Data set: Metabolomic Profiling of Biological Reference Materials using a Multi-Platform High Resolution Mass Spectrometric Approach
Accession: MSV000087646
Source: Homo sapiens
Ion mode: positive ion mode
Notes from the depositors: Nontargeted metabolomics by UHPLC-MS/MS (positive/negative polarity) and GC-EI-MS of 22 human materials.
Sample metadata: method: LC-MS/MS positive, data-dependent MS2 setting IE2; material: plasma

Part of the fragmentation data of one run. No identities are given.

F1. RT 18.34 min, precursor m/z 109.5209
strong (>30%): 87.0039
medium (5-30%): 96.0091
weak (<5%): 72.9369 77.9985 86.0061 90.9477

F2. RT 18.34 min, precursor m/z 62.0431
strong (>30%): 62.0432
medium (5-30%): 58.9274 59.5213

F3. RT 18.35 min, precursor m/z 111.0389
strong (>30%): 88.0041 97.0094
medium (5-30%): 87.0039 106.0146
weak (<5%): 57.9351 78.9987 96.0089 109.0271

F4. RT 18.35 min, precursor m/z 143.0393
strong (>30%): 120.0234
medium (5-30%): 56.9425 72.9370 73.9375 90.9475 97.0075 113.9633 114.9656 118.9673 119.9682 132.9756
weak (<5%): 55.9347 57.9429 60.9578 78.9968 79.0177 88.0230 91.9479 102.0127 108.9578 119.9508 131.9740

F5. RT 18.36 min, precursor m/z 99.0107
strong (>30%): 72.9370 87.0039 97.0095
medium (5-30%): 55.9346 56.9652 57.9350 57.9428 77.9987 88.0041 90.9475 96.0094
weak (<5%): 53.9663

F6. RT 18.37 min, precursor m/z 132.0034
strong (>30%): 72.9371 90.9475 113.9635
medium (5-30%): 88.0041 90.9031 97.0092 99.0031 108.9581 122.0190
weak (<5%): 86.0962 89.0018 98.0071

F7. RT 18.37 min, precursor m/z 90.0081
strong (>30%): 56.9650 72.9370 87.0039
medium (5-30%): 55.9346 71.9293 72.0807 88.0040
weak (<5%): 57.9351 77.9986 79.0176 88.0230

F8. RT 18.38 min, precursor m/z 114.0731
strong (>30%): 72.9370 90.9475
medium (5-30%): 108.9581

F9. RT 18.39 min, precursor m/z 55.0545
strong (>30%): 53.0389 55.0545
medium (5-30%): 53.0025
weak (<5%): 51.0233

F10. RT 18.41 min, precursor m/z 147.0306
strong (>30%): 123.9642 124.0147 128.9505
medium (5-30%): 55.9346 64.9273 88.9683 142.0253
weak (<5%): 70.9578 97.0076 105.9540 122.0190 147.0307

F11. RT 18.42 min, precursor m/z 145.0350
strong (>30%): 121.9660 122.0190
medium (5-30%): 62.9292 97.0075 99.0439
weak (<5%): 71.0492 103.9553 127.0389 145.0361

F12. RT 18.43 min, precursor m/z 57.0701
strong (>30%): 53.0025

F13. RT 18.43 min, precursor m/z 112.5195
strong (>30%): 70.9418 71.9293 71.9402 88.9522 98.0071
medium (5-30%): 55.9345 70.0288 70.9578 72.9371 88.9682 89.0017 89.9507 90.0005 90.9477 99.0057 106.9627
weak (<5%): 53.9394 69.0448 70.0652 96.0080 107.0124 107.9611

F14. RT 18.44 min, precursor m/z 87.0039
strong (>30%): 72.9370 87.0039
medium (5-30%): 55.9347 69.0698
weak (<5%): 59.0494 70.0652 71.9400 72.0443 74.9974 77.9986

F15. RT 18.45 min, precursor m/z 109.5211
strong (>30%): 87.0039
medium (5-30%): 96.0091
weak (<5%): 72.9371 77.9985 86.0063 90.9475

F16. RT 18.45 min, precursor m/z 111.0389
strong (>30%): 88.0041 97.0094
medium (5-30%): 87.0040 106.0146
weak (<5%): 56.9651 57.9350 69.9340 78.9985 96.0092 109.0275

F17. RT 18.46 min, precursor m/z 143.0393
strong (>30%): 120.0234
medium (5-30%): 72.9370 90.9474 97.0075 114.9658 118.9672 119.9675 132.9768
weak (<5%): 56.9425 57.9429 60.9579 73.9374 78.9970 79.0177 88.0230 91.9480 102.0128 102.0220 113.9634 117.9661 125.0234 131.9739

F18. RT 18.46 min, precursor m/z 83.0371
strong (>30%): 71.0290 80.0343
medium (5-30%): 55.0546 58.9981 60.0217 60.9579 69.0268 72.0279 81.0328
weak (<5%): 69.9878 77.0082

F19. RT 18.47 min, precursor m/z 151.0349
strong (>30%): 100.0242 128.0190 148.9767
medium (5-30%): 68.9427 68.9626 86.9928 87.0039 105.0031 107.9503 110.0086 110.0345 118.0347 118.9430 125.9607 127.0370 130.9667 141.9593 146.0297 151.0385
weak (<5%): 82.0136 89.9400 89.9479

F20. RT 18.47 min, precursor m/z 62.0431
strong (>30%): 62.0432
medium (5-30%): 59.5213
weak (<5%): 50.3645

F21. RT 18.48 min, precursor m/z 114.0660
strong (>30%): 72.9370 90.9475
medium (5-30%): 108.9581

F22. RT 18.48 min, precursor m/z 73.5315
strong (>30%): 55.0545
medium (5-30%): 59.5213
weak (<5%): 53.0388 56.0579 71.0291

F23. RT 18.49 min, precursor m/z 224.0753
strong (>30%): 116.9660 139.9820 156.9971 197.0284 199.0439 200.9718 201.0593
medium (5-30%): 52.9317 68.0434 98.9555 113.9631 114.9485 141.9583 142.9819 155.9741 156.9837 159.0131 159.9688 177.9565 185.0284

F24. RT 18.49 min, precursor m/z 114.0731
strong (>30%): 72.9370 90.9475
weak (<5%): 108.9581

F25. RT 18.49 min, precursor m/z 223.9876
strong (>30%): 116.9656 139.9817 156.9973 199.0441 200.9726 201.0596
medium (5-30%): 80.8680 91.0122 92.0794 113.9633 141.9583 142.9819 155.9741 156.9828 159.0128 159.9685 177.9561 182.0288 197.0283 222.0190

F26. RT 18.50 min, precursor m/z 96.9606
strong (>30%): 55.9346
medium (5-30%): 69.0335 85.0068 86.0062 95.0115
weak (<5%): 56.0496 69.0697 70.9417 71.9401 73.9449 88.9520

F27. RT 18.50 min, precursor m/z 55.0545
strong (>30%): 53.0389 55.0545
medium (5-30%): 53.0025
weak (<5%): 51.0231 51.9130

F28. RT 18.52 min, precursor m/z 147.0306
strong (>30%): 123.9643 124.0148 128.9505
medium (5-30%): 55.9347 64.9273 88.9683 142.0253
weak (<5%): 70.9578 97.0074 105.9543 122.0195 147.0309

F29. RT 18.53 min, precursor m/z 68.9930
strong (>30%): 53.0025 54.5180 55.9346 58.7304 66.9639
medium (5-30%): 56.7171

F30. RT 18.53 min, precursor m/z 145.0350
strong (>30%): 121.9660 122.0190
medium (5-30%): 62.9292 97.0074 99.0439
weak (<5%): 71.0491 103.9551 127.0387
